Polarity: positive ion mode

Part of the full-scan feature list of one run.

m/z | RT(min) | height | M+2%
609.593 | 15.90 | 2.8e1 | -
607.578 | 15.90 | 2.8e1 | -
142.990 | 15.90 | 2.5e1 | -
520.475 | 15.90 | 2.5e1 | -
702.689 | 15.90 | 1.6e1 | -
495.324 | 15.90 | 1.4e1 | -
571.615 | 15.90 | 9.1e0 | -
591.555 | 15.91 | 4.6e1 | -
548.507 | 15.91 | 3.9e1 | -
628.563 | 15.91 | 3.1e1 | -
110.018 | 15.91 | 2.3e1 | -
484.492 | 15.91 | 2.1e1 | -
856.496 | 15.91 | 1.2e1 | -
691.692 | 15.91 | 9.9e0 | -
182.962 | 15.91 | 4.7e1 | -
660.637 | 15.91 | 3.6e1 | -
579.545 | 15.91 | 2.8e1 | -
927.248 | 15.91 | 2.0e1 | -
679.685 | 15.91 | 1.3e1 | -
522.488 | 15.92 | 3.5e1 | -
652.661 | 15.92 | 2.7e1 | -
684.640 | 15.92 | 2.3e1 | -
544.481 | 15.92 | 2.1e1 | -
636.619 | 15.93 | 4.4e1 | -
603.555 | 15.93 | 3.4e1 | -
563.532 | 15.93 | 3.0e1 | -
680.697 | 15.93 | 2.4e1 | -
932.596 | 15.93 | 2.2e1 | -
532.477 | 15.93 | 1.9e1 | -
494.796 | 15.93 | 7.1e0 | -
624.634 | 15.94 | 3.7e1 | -
182.189 | 15.94 | 3.6e1 | -
581.569 | 15.94 | 3.2e1 | -
186.985 | 15.94 | 2.6e1 | -
102.130 | 15.94 | 1.9e1 | -
704.713 | 15.94 | 1.8e1 | -
507.477 | 15.94 | 1.0e1 | -
662.643 | 15.95 | 3.7e1 | -
610.613 | 15.95 | 3.5e1 | -
593.584 | 15.95 | 3.0e1 | -
589.540 | 15.95 | 2.7e1 | -
401.290 | 15.95 | 2.0e1 | -
555.579 | 15.95 | 1.9e1 | -
383.306 | 15.95 | 1.6e1 | -
536.512 | 15.96 | 4.7e1 | -
616.574 | 15.96 | 4.3e1 | -
676.668 | 15.96 | 3.3e1 | -
539.523 | 15.96 | 2.9e1 | -
715.186 | 15.96 | 2.5e1 | -
498.498 | 15.96 | 2.3e1 | -
138.982 | 15.96 | 2.0e1 | -
112.086 | 15.96 | 1.8e1 | -
521.484 | 15.96 | 1.4e1 | -
136.022 | 15.96 | 1.3e1 | -
932.625 | 15.97 | 2.7e1 | -
633.624 | 15.97 | 2.7e1 | -
546.501 | 15.97 | 2.6e1 | -
861.472 | 15.97 | 2.1e1 | -
720.710 | 15.97 | 1.4e1 | -
140.993 | 15.97 | 4.5e1 | -
581.578 | 15.97 | 3.7e1 | -
145.953 | 15.97 | 2.9e1 | -
470.457 | 15.97 | 1.5e1 | -
610.623 | 15.98 | 4.9e1 | -
140.961 | 15.98 | 1.5e1 | -
631.611 | 15.98 | 1.4e1 | -
596.594 | 15.99 | 4.5e1 | -
512.499 | 15.99 | 4.2e1 | -
646.618 | 15.99 | 4.1e1 | -
548.510 | 15.99 | 3.9e1 | -
650.651 | 15.99 | 3.9e1 | -
660.630 | 15.99 | 3.7e1 | -
526.521 | 15.99 | 3.5e1 | -
103.957 | 15.99 | 3.3e1 | -
678.685 | 15.99 | 3.0e1 | -
686.653 | 15.99 | 2.8e1 | -
549.511 | 15.99 | 2.7e1 | -
113.013 | 15.99 | 2.6e1 | -
927.237 | 15.99 | 1.8e1 | -
105.955 | 15.99 | 1.5e1 | -
565.536 | 16.00 | 3.6e1 | -
609.606 | 16.00 | 2.8e1 | -
663.442 | 16.00 | 1.7e1 | -
595.595 | 16.01 | 3.3e1 | -
619.587 | 16.01 | 3.2e1 | -
539.531 | 16.01 | 2.9e1 | -
932.612 | 16.01 | 2.6e1 | -
637.636 | 16.01 | 2.6e1 | -
670.622 | 16.01 | 2.4e1 | -
596.603 | 16.02 | 4.6e1 | -
146.979 | 16.02 | 4.1e1 | -
553.555 | 16.02 | 3.1e1 | -
575.507 | 16.02 | 2.5e1 | -
528.428 | 16.02 | 1.2e1 | -
471.326 | 16.02 | 9.1e0 | -
313.237 | 16.03 | 2.3e1 | -
598.620 | 16.03 | 2.3e1 | -
518.459 | 16.03 | 2.2e1 | -
540.539 | 16.04 | 5.0e1 | -
588.537 | 16.04 | 4.0e1 | -
933.613 | 16.04 | 2.4e1 | -
537.503 | 16.04 | 2.3e1 | -
103.961 | 16.04 | 2.2e1 | -
674.648 | 16.05 | 3.4e1 | -
113.016 | 16.05 | 2.9e1 | -
339.338 | 16.05 | 2.3e1 | -
145.955 | 16.05 | 2.0e1 | -
228.197 | 16.05 | 1.3e1 | -
110.015 | 16.05 | 1.3e1 | -
391.270 | 16.05 | 1.2e1 | -
630.588 | 16.07 | 3.6e1 | -
653.665 | 16.07 | 2.2e1 | -
473.336 | 16.07 | 1.7e1 | -
698.673 | 16.07 | 1.5e1 | -
124.088 | 16.07 | 9.1e0 | -
616.573 | 16.08 | 4.5e1 | -
520.478 | 16.08 | 2.9e1 | -
223.986 | 16.08 | 2.6e1 | -
541.544 | 16.08 | 2.4e1 | -
927.243 | 16.08 | 2.0e1 | -
555.560 | 16.08 | 2.0e1 | -
689.530 | 16.08 | 1.7e1 | -
503.402 | 16.08 | 1.2e1 | -
114.015 | 16.08 | 6.1e0 | -
662.645 | 16.08 | 4.4e1 | -
591.554 | 16.08 | 3.5e1 | -
572.500 | 16.08 | 2.9e1 | -
549.520 | 16.08 | 2.5e1 | -
533.469 | 16.08 | 1.9e1 | -
682.618 | 16.08 | 1.6e1 | -
491.441 | 16.08 | 8.1e0 | -
524.516 | 16.09 | 4.4e1 | -
629.578 | 16.09 | 2.6e1 | -
666.671 | 16.09 | 2.4e1 | -
380.329 | 16.09 | 1.4e1 | -
102.089 | 16.09 | 1.4e1 | -
632.611 | 16.10 | 4.5e1 | -
593.577 | 16.10 | 3.4e1 | -
534.493 | 16.10 | 3.2e1 | -
595.581 | 16.10 | 3.0e1 | -
649.639 | 16.10 | 2.6e1 | -
384.344 | 16.10 | 1.9e1 | -
284.910 | 16.10 | 1.8e1 | -
861.487 | 16.10 | 1.6e1 | -
602.562 | 16.11 | 3.7e1 | -
146.984 | 16.11 | 3.6e1 | -
562.523 | 16.12 | 4.3e1 | -
577.540 | 16.12 | 3.7e1 | -
609.607 | 16.12 | 3.3e1 | -
563.514 | 16.12 | 3.1e1 | -
628.575 | 16.12 | 3.0e1 | -
570.581 | 16.12 | 2.4e1 | -
492.442 | 16.12 | 1.9e1 | -
541.557 | 16.12 | 1.6e1 | -
514.534 | 16.12 | 1.6e1 | -
736.695 | 16.12 | 1.1e1 | -
650.656 | 16.13 | 4.3e1 | -
141.957 | 16.13 | 2.8e1 | -
617.558 | 16.13 | 2.7e1 | -
680.695 | 16.13 | 2.7e1 | -
182.964 | 16.13 | 3.7e1 | -
633.605 | 16.13 | 3.3e1 | -
676.661 | 16.13 | 3.3e1 | -
600.533 | 16.13 | 2.4e1 | -
607.593 | 16.14 | 3.2e1 | -
357.268 | 16.14 | 3.1e1 | -
603.552 | 16.14 | 3.1e1 | -
555.575 | 16.14 | 2.2e1 | -
113.014 | 16.14 | 2.0e1 | -
115.967 | 16.14 | 1.2e1 | -
140.997 | 16.15 | 4.1e1 | -
513.513 | 16.15 | 2.1e1 | -
684.617 | 16.15 | 2.0e1 | -
385.295 | 16.16 | 2.3e1 | -
672.622 | 16.16 | 2.3e1 | -
541.544 | 16.16 | 1.9e1 | -
510.504 | 16.17 | 4.0e1 | -
553.552 | 16.17 | 3.7e1 | -
605.561 | 16.17 | 3.5e1 | -
619.600 | 16.17 | 3.3e1 | -
560.514 | 16.17 | 3.1e1 | -
535.501 | 16.17 | 2.8e1 | -
670.617 | 16.17 | 2.2e1 | -
112.518 | 16.17 | 2.2e1 | -
480.452 | 16.17 | 1.3e1 | -
710.646 | 16.17 | 1.2e1 | -
557.471 | 16.17 | 1.0e1 | -
524.504 | 16.18 | 4.7e1 | -
536.507 | 16.18 | 4.4e1 | -
624.638 | 16.18 | 4.2e1 | -
112.513 | 16.18 | 1.5e1 | -
746.766 | 16.18 | 9.2e0 | -
574.526 | 16.19 | 3.9e1 | -
551.529 | 16.19 | 3.2e1 | -
645.602 | 16.19 | 2.4e1 | -
687.649 | 16.19 | 1.9e1 | -
694.688 | 16.19 | 1.6e1 | -
650.644 | 16.19 | 4.7e1 | -
616.575 | 16.19 | 4.1e1 | -
540.546 | 16.19 | 3.7e1 | -
664.662 | 16.19 | 3.2e1 | -
549.510 | 16.19 | 3.2e1 | -
445.312 | 16.19 | 1.9e1 | -
548.506 | 16.20 | 4.0e1 | -
339.347 | 16.20 | 2.6e1 | -
371.272 | 16.20 | 2.3e1 | -
466.427 | 16.20 | 1.9e1 | -
149.025 | 16.20 | 1.4e1 | -
528.541 | 16.20 | 1.4e1 | -
560.505 | 16.21 | 3.8e1 | -
602.559 | 16.21 | 3.5e1 | -
679.687 | 16.21 | 1.5e1 | -
610.617 | 16.22 | 4.5e1 | -
500.515 | 16.22 | 1.9e1 | -
689.667 | 16.22 | 1.6e1 | -
273.176 | 16.22 | 1.3e1 | -
662.644 | 16.23 | 4.2e1 | -
607.580 | 16.23 | 3.4e1 | -
593.579 | 16.23 | 3.3e1 | -
489.332 | 16.23 | 2.1e1 | -
715.183 | 16.23 | 1.9e1 | -
186.983 | 16.23 | 1.5e1 | -
636.634 | 16.24 | 4.7e1 | -
533.473 | 16.24 | 2.5e1 | -
103.960 | 16.24 | 2.5e1 | -
558.468 | 16.24 | 2.3e1 | -
702.665 | 16.24 | 1.9e1 | -
675.644 | 16.24 | 1.9e1 | -
763.499 | 16.24 | 1.8e1 | -
632.611 | 16.24 | 4.5e1 | -
184.988 | 16.24 | 4.2e1 | -
642.585 | 16.24 | 3.2e1 | -
182.967 | 16.24 | 2.9e1 | -
542.557 | 16.24 | 2.7e1 | -
186.978 | 16.24 | 2.6e1 | -
399.306 | 16.24 | 2.5e1 | -
630.594 | 16.25 | 4.2e1 | -
602.546 | 16.25 | 3.8e1 | -
658.602 | 16.25 | 3.3e1 | -
708.700 | 16.25 | 2.5e1 | -
391.278 | 16.25 | 1.9e1 | -
136.020 | 16.25 | 1.5e1 | -
139.991 | 16.26 | 5.1e1 | -
588.543 | 16.26 | 4.1e1 | -
662.658 | 16.26 | 3.9e1 | -
182.187 | 16.26 | 3.5e1 | -
624.649 | 16.26 | 3.3e1 | -
522.502 | 16.26 | 3.2e1 | -
539.526 | 16.26 | 2.8e1 | -
498.499 | 16.26 | 2.6e1 | -
506.462 | 16.26 | 2.2e1 | -
555.570 | 16.26 | 2.0e1 | -
699.605 | 16.26 | 1.4e1 | -
110.016 | 16.26 | 1.2e1 | -
628.571 | 16.27 | 3.3e1 | -
546.491 | 16.27 | 2.6e1 | -
514.514 | 16.27 | 1.4e1 | -
715.197 | 16.27 | 1.2e1 | -
335.272 | 16.27 | 1.0e1 | -
579.548 | 16.28 | 3.9e1 | -
567.562 | 16.28 | 3.0e1 | -
243.886 | 16.28 | 2.7e1 | -
341.260 | 16.28 | 2.2e1 | -
557.462 | 16.28 | 1.7e1 | -
596.601 | 16.29 | 4.7e1 | -
182.192 | 16.29 | 3.7e1 | -
581.570 | 16.29 | 3.5e1 | -
520.478 | 16.29 | 2.5e1 | -
720.725 | 16.29 | 1.8e1 | -
357.265 | 16.30 | 3.3e1 | -
313.237 | 16.30 | 2.8e1 | -
583.599 | 16.30 | 2.8e1 | -
700.645 | 16.30 | 2.7e1 | -
600.528 | 16.30 | 2.2e1 | -
927.221 | 16.30 | 1.8e1 | -
643.612 | 16.30 | 1.4e1 | -
660.639 | 16.30 | 3.6e1 | -
603.539 | 16.30 | 3.6e1 | -
688.660 | 16.30 | 2.6e1 | -
663.451 | 16.30 | 2.4e1 | -
692.691 | 16.30 | 2.3e1 | -
555.563 | 16.30 | 1.8e1 | -
720.709 | 16.30 | 1.5e1 | -
393.295 | 16.30 | 1.3e1 | -
646.613 | 16.31 | 4.9e1 | -
644.601 | 16.31 | 3.9e1 | -
589.556 | 16.31 | 3.5e1 | -
633.149 | 16.31 | 2.7e1 | -
384.352 | 16.31 | 1.6e1 | -
689.529 | 16.31 | 1.6e1 | -
101.505 | 16.31 | 7.1e0 | -
672.621 | 16.32 | 2.7e1 | -
528.550 | 16.32 | 1.5e1 | -
146.983 | 16.33 | 4.4e1 | -
551.512 | 16.33 | 3.5e1 | -
385.294 | 16.33 | 2.7e1 | -
654.599 | 16.33 | 1.8e1 | -
619.440 | 16.33 | 1.8e1 | -
614.546 | 16.34 | 3.4e1 | -
927.240 | 16.34 | 2.1e1 | -
673.654 | 16.34 | 1.5e1 | -
112.522 | 16.34 | 1.4e1 | -
664.657 | 16.35 | 3.8e1 | -
182.964 | 16.35 | 3.6e1 | -
619.579 | 16.35 | 2.9e1 | -
112.086 | 16.35 | 2.1e1 | -
371.282 | 16.35 | 1.8e1 | -
424.352 | 16.35 | 1.5e1 | -
548.513 | 16.35 | 3.9e1 | -
621.599 | 16.35 | 3.6e1 | -
526.534 | 16.35 | 3.1e1 | -
534.485 | 16.35 | 3.1e1 | -
690.694 | 16.35 | 2.2e1 | -
136.019 | 16.35 | 1.8e1 | -
538.524 | 16.36 | 5.1e1 | -
407.338 | 16.36 | 1.9e1 | -
547.486 | 16.36 | 1.7e1 | -
689.659 | 16.36 | 1.5e1 | -
705.698 | 16.36 | 1.4e1 | -
616.569 | 16.37 | 4.3e1 | -
537.507 | 16.37 | 4.1e1 | -
510.493 | 16.37 | 3.7e1 | -
705.524 | 16.37 | 1.7e1 | -
484.467 | 16.37 | 1.5e1 | -
626.660 | 16.37 | 1.4e1 | -
676.650 | 16.38 | 4.1e1 | -
528.560 | 16.38 | 1.4e1 | -
524.517 | 16.39 | 4.8e1 | -
588.548 | 16.39 | 3.7e1 | -
579.562 | 16.39 | 3.6e1 | -
662.655 | 16.39 | 3.4e1 | -
656.607 | 16.39 | 3.1e1 | -
380.341 | 16.39 | 1.7e1 | -
105.954 | 16.39 | 1.4e1 | -
512.397 | 16.39 | 1.3e1 | -
149.937 | 16.39 | 9.1e0 | -
672.638 | 16.40 | 2.7e1 | -
243.884 | 16.40 | 2.2e1 | -
714.655 | 16.40 | 2.2e1 | -
751.495 | 16.40 | 1.7e1 | -
223.993 | 16.40 | 1.4e1 | -
704.539 | 16.40 | 9.1e0 | -
562.524 | 16.41 | 5.0e1 | -
582.578 | 16.41 | 4.8e1 | -
184.989 | 16.41 | 3.2e1 | -
601.532 | 16.41 | 2.3e1 | -
747.589 | 16.41 | 1.2e1 | -
182.188 | 16.41 | 3.6e1 | -
633.606 | 16.41 | 3.0e1 | -
112.090 | 16.41 | 2.6e1 | -
659.624 | 16.41 | 2.1e1 | -
482.424 | 16.41 | 2.1e1 | -
485.351 | 16.41 | 2.0e1 | -
719.533 | 16.41 | 1.4e1 | -
142.099 | 16.41 | 9.7e0 | -
540.539 | 16.42 | 3.7e1 | -
619.594 | 16.42 | 3.3e1 | -
586.530 | 16.42 | 2.2e1 | -
661.625 | 16.42 | 2.0e1 | -
124.084 | 16.42 | 1.0e1 | -
406.328 | 16.43 | 4.7e1 | -
678.669 | 16.43 | 3.4e1 | -
553.544 | 16.43 | 3.3e1 | -
649.639 | 16.43 | 2.7e1 | -
508.482 | 16.43 | 2.3e1 | -
549.496 | 16.43 | 2.1e1 | -
680.701 | 16.43 | 2.0e1 | -
261.138 | 16.43 | 1.3e1 | -
182.191 | 16.44 | 4.4e1 | -
139.991 | 16.44 | 3.5e1 | -
574.522 | 16.44 | 3.1e1 | -
494.462 | 16.44 | 2.4e1 | -
498.496 | 16.44 | 2.2e1 | -
524.506 | 16.45 | 4.5e1 | -
588.532 | 16.45 | 3.8e1 | -
663.656 | 16.45 | 2.9e1 | -
512.505 | 16.45 | 2.6e1 | -
628.570 | 16.45 | 2.5e1 | -
651.674 | 16.45 | 2.2e1 | -
473.346 | 16.45 | 2.0e1 | -
678.678 | 16.46 | 2.7e1 | -
563.527 | 16.46 | 2.5e1 | -
103.955 | 16.46 | 2.3e1 | -
112.086 | 16.46 | 2.0e1 | -
341.264 | 16.46 | 1.7e1 | -
521.470 | 16.46 | 1.2e1 | -
709.503 | 16.46 | 1.2e1 | -
357.262 | 16.46 | 4.8e1 | -
597.597 | 16.46 | 2.0e1 | -
751.522 | 16.46 | 2.0e1 | -
573.522 | 16.46 | 1.5e1 | -
712.640 | 16.46 | 1.4e1 | -
478.442 | 16.46 | 1.3e1 | -
471.336 | 16.46 | 1.2e1 | -
636.644 | 16.47 | 4.8e1 | -
562.537 | 16.47 | 3.5e1 | -
662.639 | 16.48 | 4.0e1 | -
602.561 | 16.48 | 3.8e1 | -
141.000 | 16.48 | 1.5e1 | -
720.712 | 16.48 | 1.1e1 | -
